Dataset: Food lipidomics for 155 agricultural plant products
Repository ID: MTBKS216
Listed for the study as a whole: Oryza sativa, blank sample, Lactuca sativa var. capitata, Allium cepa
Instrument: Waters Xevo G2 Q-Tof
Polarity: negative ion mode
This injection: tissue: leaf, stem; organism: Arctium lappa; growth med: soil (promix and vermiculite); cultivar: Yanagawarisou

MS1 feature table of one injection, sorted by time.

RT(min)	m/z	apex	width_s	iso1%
2.87	696.458	2.0e2	2	-
2.88	160.842	3.7e2	3	-
2.88	787.492	3.0e2	2	-
2.88	760.471	4.2e2	2	-
2.88	760.247	3.1e2	1	-
2.88	672.478	2.7e2	2	47
2.88	762.243	2.3e2	1	-
2.88	635.390	1.7e2	3	-
2.88	160.840	4.3e2	5	-
2.88	694.459	2.3e2	3	-
2.88	144.883	2.1e2	2	-
2.89	998.575	3.2e2	6	96
2.89	257.822	3.2e2	2	-
2.89	320.713	2.3e2	2	-
2.89	605.411	1.8e2	2	-
2.89	148.052	1.6e2	1	-
2.89	996.568	1.5e2	1	-
2.89	824.462	1.8e2	2	-
2.90	431.303	3.4e2	3	-
2.90	605.402	2.5e2	3	-
2.90	645.420	1.9e2	2	-
2.91	853.525	3.5e2	2	-
2.91	768.468	3.2e2	3	-
2.91	554.163	2.2e2	2	-
2.91	465.279	6.4e2	3	-
2.91	693.446	5.0e2	4	35
2.91	431.312	3.4e2	2	-
2.92	834.511	4.2e2	2	-
2.92	953.572	2.8e2	3	-
2.92	405.293	6.8e2	2	-
2.92	903.468	5.8e2	2	-
2.92	123.054	2.6e2	3	-
2.92	256.239	2.2e2	2	-
2.93	831.494	5.0e2	3	-
2.93	158.974	3.8e2	1	-
2.93	857.546	3.6e2	3	-
2.93	757.466	3.3e2	4	-
2.93	995.556	1.6e2	4	-
2.94	904.477	4.8e2	5	-
2.94	514.301	2.5e2	3	-
2.95	139.051	3.8e2	4	-
2.95	527.285	3.4e2	3	-
2.95	832.513	2.6e2	2	-
2.95	109.040	6.7e2	21	-
2.95	875.546	3.7e2	4	-
2.95	919.517	2.9e2	4	-
2.95	645.425	1.7e2	4	-
2.96	885.483	1.7e2	5	-
2.97	759.501	4.5e2	5	-
2.97	807.509	3.9e2	4	-
2.97	158.976	2.3e2	3	-
2.99	136.046	3.1e2	2	-
2.99	914.378	2.9e2	3	67
2.99	963.505	1.6e2	5	-
3.00	162.836	2.4e2	4	-
3.00	871.507	2.1e2	5	-
3.00	669.453	4.3e2	6	-
3.00	693.448	4.0e2	3	-
3.01	834.507	5.0e2	2	-
3.01	694.452	4.0e2	2	-
3.01	847.476	1.8e2	2	-
3.01	137.011	1.7e2	2	-
3.01	831.481	2.6e2	1	-
3.01	100.933	2.0e2	2	-
3.02	699.484	2.8e2	2	-
3.02	832.512	2.6e2	2	-
3.02	885.465	2.3e2	1	-
3.02	843.488	2.1e2	1	-
3.03	761.501	4.0e2	3	76
3.03	845.495	3.4e2	1	-
3.03	860.551	2.2e2	2	-
3.03	471.288	5.2e2	2	-
3.03	856.535	2.7e2	3	-
3.03	562.173	2.6e2	3	-
3.03	884.573	1.7e2	2	-
3.04	324.712	3.0e2	2	-
3.04	162.839	2.3e2	2	-
3.04	840.539	6.5e2	4	-
3.04	826.482	2.0e2	2	-
3.05	1008.588	2.0e2	3	-
3.05	219.844	5.1e2	2	-
3.05	160.841	2.4e2	5	-
3.05	281.254	1.7e2	2	-
3.06	761.507	2.9e2	2	-
3.06	762.227	2.1e2	2	-
3.06	946.587	5.9e2	3	61
3.06	982.565	2.5e2	2	-
3.06	635.384	1.7e2	2	-
3.06	645.417	2.9e2	3	58
3.06	697.475	1.8e2	3	-
3.07	833.520	5.7e2	3	-
3.07	824.459	5.0e2	2	-
3.07	1043.578	2.1e2	2	-
3.07	945.581	6.2e2	3	-
3.07	195.813	5.4e2	3	-
3.07	991.581	4.1e2	3	-
3.07	992.600	3.7e2	2	-
3.07	981.551	3.4e2	3	-
3.07	1027.557	3.2e2	3	-
3.07	1029.572	2.5e2	4	-
